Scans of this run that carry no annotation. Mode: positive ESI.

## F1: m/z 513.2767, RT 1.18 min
strong (>30%): 268.1423 286.1498 400.1935 513.2791
medium (5-30%): 155.1168 187.1084 208.1085 209.0905 226.1189 240.1464 246.1397 251.1164 308.1602 323.1695 354.1952 365.1551 383.1705 401.1966

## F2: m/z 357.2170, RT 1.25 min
strong (>30%): 102.0910 123.1154
medium (5-30%): 66.0603 79.0570 81.0694 85.0286 97.0289 99.0431 127.0330 145.0466 159.0316 184.1687 207.1390 208.8850 233.9312 255.0623 273.0687 331.2112

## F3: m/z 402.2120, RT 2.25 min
strong (>30%): 145.0493 202.1083
medium (5-30%): 76.8892 97.0314 99.0455 101.0232 102.0897 123.1162 146.0514 162.0811 203.1106 210.0847 227.2691 228.1184 381.7282 402.2120
weak (<5%): 81.0669 356.7167

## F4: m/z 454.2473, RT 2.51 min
strong (>30%): 129.1026 136.0755
medium (5-30%): 84.0819 130.1080 144.0647 155.1181 173.1275 189.0887 192.1004 200.1379 201.1212 212.1380 217.0834 230.1515 237.1217 237.1611 369.2120 443.2581

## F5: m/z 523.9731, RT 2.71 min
strong (>30%): 84.0442 101.0729 110.0726 129.1022 130.0491 136.0774 205.0992 240.1358
medium (5-30%): 119.0463 120.0771 141.1004 147.0769 193.1390 222.1246 239.1068 293.1165 350.1800 401.1780

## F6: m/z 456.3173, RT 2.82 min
strong (>30%): 182.0510 208.0308
medium (5-30%): 102.0871 134.0457 181.1132 181.8354 197.1319 209.1406 226.1555 227.8777 244.1463 264.2131 271.1561 277.0874 303.1763 315.0623 327.0865 389.2293

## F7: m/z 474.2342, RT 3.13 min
strong (>30%): 203.0552 260.1122
medium (5-30%): 99.0444 115.0383 123.1157 144.0629 156.0784 216.1208 218.0634 220.0800 261.1156 286.1305 474.2298
weak (<5%): 109.0488 145.0524 204.0591 242.1388 272.1724

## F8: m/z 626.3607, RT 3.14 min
strong (>30%): 623.0325 626.3587
medium (5-30%): 102.0589 113.0709 115.0900 136.0759 138.0577 195.0999 202.1041 203.1076 268.1389 365.1590 393.9735 479.9944 480.2775 513.2766 541.0096 624.0336

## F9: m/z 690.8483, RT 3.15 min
strong (>30%): 86.0948 129.1012 157.1344 319.1695 503.2377 503.7421
medium (5-30%): 97.0743 101.0698 143.1179 158.0951 171.1126 175.1187 185.1334 210.1246 240.1317 244.0917 350.2186 596.7717

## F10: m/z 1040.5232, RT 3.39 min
strong (>30%): 133.0603 157.1071 183.1490 793.7554 1040.5232
medium (5-30%): 104.0533 189.0706 264.1024 435.1680 794.0956 826.1119 854.1315 854.4612 863.4609 863.7998 1036.0006 1036.2456 1037.0421

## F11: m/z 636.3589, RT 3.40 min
strong (>30%): 110.0700 183.1483 205.1183 208.1074 209.0940 211.1441 252.1093 294.1826 321.1957 322.1797 393.2161 415.2545 420.2308 420.7319 448.2287 449.2328 560.3599 588.3507

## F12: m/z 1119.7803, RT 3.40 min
strong (>30%): 157.1048 175.1176 176.1240 684.7934 855.3810 1066.0500 1094.5177 1094.7960 1095.0389 1095.2882 1095.7861 1096.2904 1115.0172 1119.7772
medium (5-30%): 1070.5474 1071.2947 1095.5270 1095.6212

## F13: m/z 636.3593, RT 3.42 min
strong (>30%): 110.0713 183.1488 205.1168 208.1061 209.0917 252.1110 294.1806 420.2304 420.7310 448.2253 588.3481
medium (5-30%): 86.0957 180.1160 187.1062 211.1445 282.1860 393.2119 468.7516

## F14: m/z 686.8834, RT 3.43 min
strong (>30%): 119.0813 183.1498 195.0780 211.1443 230.1134 282.1806
medium (5-30%): 110.0703 178.0509 202.1190 205.1186 252.1088 334.1876 365.2058 365.7051 413.7319 415.2564 448.2288 456.2747

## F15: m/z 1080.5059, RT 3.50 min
strong (>30%): 133.0605 715.4063 715.7303 820.4346 890.4628 890.8021 1055.7646 1056.0173 1056.2566 1080.5114
medium (5-30%): 157.1074 303.1128 588.3436 787.7728 820.0859 858.1326 1056.4966 1076.0188

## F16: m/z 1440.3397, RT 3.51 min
strong (>30%): 138.0554 168.0674 186.0780 204.0873 366.1378
medium (5-30%): 169.0680 205.0842 274.0923 367.1380 368.1398 528.1841 731.2668 1112.9230 1402.0657 1407.3394 1408.3394 1425.5879 1440.3245

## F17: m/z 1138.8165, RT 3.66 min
strong (>30%): 286.1764
medium (5-30%): 183.1489 189.1237 211.1455 261.1585 287.1779 1074.5516
weak (<5%): 86.0966 120.0812 212.1472 233.1667 262.1640 348.1559 385.2435 461.2358 888.4803 1068.2083 1075.5536

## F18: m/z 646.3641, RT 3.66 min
strong (>30%): 115.0892 171.1519 198.1244 199.1457 226.1153 227.1036
medium (5-30%): 129.1035 130.0871 169.1353 197.1321 199.1104 374.1696 381.1659 411.2303 422.2400 423.2177 600.2651 601.2757

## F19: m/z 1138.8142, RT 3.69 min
strong (>30%): 183.1476 211.1447 286.1757
medium (5-30%): 86.0969 129.1050 183.1818 286.0434 287.1781 289.1786 332.1925 365.1040 385.2426 474.7609 686.4321 837.3225 987.8069 1053.8453 1111.4978

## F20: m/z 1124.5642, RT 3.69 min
strong (>30%): 228.1684
medium (5-30%): 80.9596 136.0755 138.0547 183.1486 198.0934 204.0897 211.1418 217.8657 243.1567 327.2261 332.2628 686.6144 753.6885 767.4651 881.8633 989.4508 1099.8910

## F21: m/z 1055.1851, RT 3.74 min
strong (>30%): 211.1443 228.1711
medium (5-30%): 183.1499 184.1515 212.1480 217.0820 229.1767 244.0884 284.1570 286.1734 315.1271 327.2389 401.2404 628.4290 840.3447 932.8781 940.4338 979.4683

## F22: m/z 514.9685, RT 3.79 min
strong (>30%): 169.1334 263.1385 444.2374
medium (5-30%): 129.1010 140.1082 152.1414 157.0991 181.0974 185.0898 197.1042 198.1314 214.1303 268.1732 271.1498 279.1329 313.2014 365.2332 445.2461

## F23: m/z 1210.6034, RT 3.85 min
strong (>30%): 286.1751
medium (5-30%): 129.1046 138.0590 169.0756 186.0721 197.1306 204.0865 211.1411 260.0804 287.1776 366.1415 401.2172 944.4332 1001.2897 1062.9880 1068.0101 1069.0861 1210.5985

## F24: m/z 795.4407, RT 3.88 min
strong (>30%): 129.1022 181.0961 185.0928 217.1315 226.1179 244.1661 245.1269 294.1739 311.2105 333.0604 339.1996 507.2146 582.3551 732.3368 769.4283
medium (5-30%): 199.1090 285.2040 634.3713

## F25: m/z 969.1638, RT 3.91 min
strong (>30%): 333.0572 659.0941 660.0955
medium (5-30%): 117.0396 129.0954 136.0795 297.8729 334.0547 355.0417 385.0499 386.0444 409.0645 591.0364 659.1808 661.1016 663.0780 664.0682 677.1127

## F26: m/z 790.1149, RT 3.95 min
strong (>30%): 129.1031 171.1135 217.1325 226.1187 244.1653 268.1320 339.2015 444.2372 507.2200 582.3586 583.3610 640.3718 753.4432 770.4747
medium (5-30%): 198.1239 245.1299 725.4467 771.4773

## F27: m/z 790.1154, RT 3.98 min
strong (>30%): 169.1332 181.0990 197.1015 217.1339 226.0813 226.1195 244.1672 245.1294 268.1301 339.2037 372.1520 444.2341 484.7838 507.2222 582.3588 612.3654 627.4059 640.3629

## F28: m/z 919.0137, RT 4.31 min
strong (>30%): 86.0965 169.1334 200.1055 226.1147 230.1155 280.1654 299.1577 313.1795 365.2144 377.2243 403.2519 405.2073 426.2641 433.2083 433.2703 464.2298 729.3919 742.9152

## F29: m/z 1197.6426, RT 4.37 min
strong (>30%): 138.0537 186.0764 204.0885 366.1411 367.1454
medium (5-30%): 116.0731 136.0819 143.1185 144.0676 168.0668 187.0845 205.0938 313.1845 366.1802 372.1402 581.3406 686.8952 777.9913

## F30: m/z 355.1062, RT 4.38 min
strong (>30%): 156.0114 172.0871 186.0683 243.0872 244.0945 257.1014 259.1194 305.0681
medium (5-30%): 108.0412 167.0305 168.0754 171.0566 187.0728 200.0795 228.0762 242.0909 306.0751 307.0690

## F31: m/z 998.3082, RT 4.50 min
strong (>30%): 136.0757 169.1324 183.1474 197.1261 205.1192 211.1451 252.1092 280.1649 298.1759 365.2057 396.2257 448.2296 495.2922 509.3065 603.8524 721.4620 729.3995 863.4749

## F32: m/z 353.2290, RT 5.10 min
strong (>30%): 353.2290
medium (5-30%): 81.0704 94.0662 96.0879 105.0709 119.0842 123.1157 125.0577 131.0874 141.0910 170.9911 199.0764 204.9018 217.1677 225.1084 294.2432 333.2023 335.2213

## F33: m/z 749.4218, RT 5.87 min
strong (>30%): 437.1938
medium (5-30%): 79.0518 119.0888 120.0869 145.0670 169.1380 187.1447 195.0280 222.1442 237.1083 302.8932 328.1705 357.2076 391.1738 426.1346 438.1996 439.2003 450.1914

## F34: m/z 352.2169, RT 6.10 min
strong (>30%): 195.0995 221.1148 263.1244
medium (5-30%): 105.0662 117.0681 128.0625 145.1005 157.1083 163.1095 171.1189 179.1419 191.1055 196.1038 217.1135 230.1346 245.1213 264.1303 352.2174

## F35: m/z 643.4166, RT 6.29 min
strong (>30%): 333.2035
medium (5-30%): 133.1018 169.1277 181.0841 194.1322 213.0748 321.1931 325.9022 331.1948 334.2058 335.2162 337.2389 337.2859 349.1636 352.1964 355.1892 385.2105 460.9171

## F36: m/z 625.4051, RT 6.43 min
strong (>30%): 333.2034 622.0292 623.0334
medium (5-30%): 246.9221 267.0485 315.1937 331.1879 334.2029 351.9564 355.1834 375.8983 393.9781 415.9694 455.9791 475.9953 477.9884 539.9999 541.0112

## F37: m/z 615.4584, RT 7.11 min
strong (>30%): 319.2234 320.2285
medium (5-30%): 95.0832 110.1080 142.0254 149.1388 240.9762 241.1738 267.0484 272.9799 309.3164 317.2088 317.2503 318.2188 321.2254 341.2041 353.2001 430.9610

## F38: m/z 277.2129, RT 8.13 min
strong (>30%): 149.0241
medium (5-30%): 95.0831 97.0646 117.0710 121.0284 140.1057 155.0881 169.9995 178.1079 179.0882 180.0905 191.0838 193.1028 206.0999 221.0162 228.9050 233.1379 275.1021

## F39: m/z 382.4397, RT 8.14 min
strong (>30%): 214.2525 382.4392
medium (5-30%): 106.0738 113.0602 133.0945 133.9697 140.1457 142.0465 158.9495 158.9971 177.1621 191.0026 214.1957 215.2540 224.0289 227.0379 305.2182 361.0923

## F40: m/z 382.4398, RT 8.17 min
strong (>30%): 382.4406
medium (5-30%): 119.0820 145.0546 155.0986 163.0786 166.0648 174.9860 183.0335 184.0692 185.0156 186.2166 190.9405 212.2422 214.2546 249.1537 280.8390 292.8405 321.2528

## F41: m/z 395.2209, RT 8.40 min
strong (>30%): 125.0009 145.0173 158.9938 174.9910 184.0738 185.0087 189.0050 191.0016 264.2679 331.1759
medium (5-30%): 126.9678 142.9962 144.9965 170.9985 173.0129 176.9864 213.0448 265.2725

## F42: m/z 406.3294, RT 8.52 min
strong (>30%): 124.9993 184.0735 264.2697 360.3233
medium (5-30%): 82.0634 86.0943 95.0814 96.0881 153.1198 164.9553 170.1165 177.1625 180.1807 185.0758 194.0962 265.2761 361.3250 372.1690

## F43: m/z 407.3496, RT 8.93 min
strong (>30%): 184.0750 264.2715
medium (5-30%): 125.0004 185.0776 227.0316 255.2715 265.2719
weak (<5%): 63.8946 95.0745 98.9827 121.1049 124.9746 142.1572 143.0973 167.0775 266.1096 335.9141 363.2209

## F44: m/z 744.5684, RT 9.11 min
strong (>30%): 184.0772 603.5430
medium (5-30%): 109.1055 263.2369 265.2533 267.2776 601.5241 601.5829 602.5324 604.5523 605.5559
weak (<5%): 83.0864 104.1151 105.0747 161.1426 240.0890 308.3012 310.3079

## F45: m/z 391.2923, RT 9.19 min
strong (>30%): 149.0266
medium (5-30%): 125.0036 150.0328 184.0783 184.8923 264.2747
weak (<5%): 46.9196 92.0795 107.0878 136.0722 143.1534 151.0341 167.0400 180.9938 185.8949 245.1245 344.3088 347.1697

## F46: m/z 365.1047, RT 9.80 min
strong (>30%): 365.1058
medium (5-30%): 90.9756 113.0602 119.0864 142.0395 142.1556 151.1018 157.1054 163.0711 184.0759 189.1620 202.0945 217.1208 228.9382 229.1578 279.1263 305.0794 318.1500

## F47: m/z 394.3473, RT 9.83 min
strong (>30%): 394.3475
medium (5-30%): 134.0961 184.0743 322.2528 323.2612
weak (<5%): 64.0563 82.0652 86.0989 90.9747 106.0629 116.9745 124.9992 135.0976 149.8171 165.0907 170.0882 264.2682 322.3128

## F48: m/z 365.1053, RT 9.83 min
strong (>30%): 365.1042
medium (5-30%): 45.9286 95.0872 97.0473 105.0345 105.0712 108.8643 167.1095 184.0736 184.8893 186.0531 218.7471 226.9519 260.1678 264.0296 347.0881 347.3263 360.8214

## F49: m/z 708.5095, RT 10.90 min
strong (>30%): 495.2633 551.3244 552.3305 607.3895 608.3903 663.4502
medium (5-30%): 439.2046 441.2207 496.2686 496.3195 497.2680 553.3290 585.4257 609.3928 664.4557 665.4481 705.4514 705.5435

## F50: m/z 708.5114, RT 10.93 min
strong (>30%): 495.2660 551.3303 552.3315 607.3925 608.3940 663.4535 664.4559
medium (5-30%): 439.2052 440.2083 496.2705 553.3313 609.3970 665.4603
weak (<5%): 221.1380 291.2362 307.1137 497.2744 552.4194

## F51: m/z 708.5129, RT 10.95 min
strong (>30%): 495.2676 551.3294 552.3343 607.3920 608.3917 663.4525 664.4587
medium (5-30%): 121.0647 175.1162 247.2072 291.2274 383.1420 439.2018 440.2057 496.2722 553.3362 609.3937 665.4564

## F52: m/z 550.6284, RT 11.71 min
strong (>30%): 550.6286
medium (5-30%): 131.0862 159.0647 169.9217 207.1071 240.2419 267.1451 268.0458 281.2020 282.2742 282.3165 296.3340 299.3461 313.3149 321.8835 327.3417 418.8398 547.3375

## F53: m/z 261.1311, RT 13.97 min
strong (>30%): 261.1307
medium (5-30%): 97.9657 105.0037 119.0878 136.0741 137.0683 143.0910 151.1091 152.0563 157.0730 160.0870 167.0691 171.1185 178.1228 185.1942 189.0854 203.1836 259.1101

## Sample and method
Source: Homo sapiens
Acquired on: maXis
Sample: material: breast milk; method: RPLC positive mode, maXis impact HD
Study: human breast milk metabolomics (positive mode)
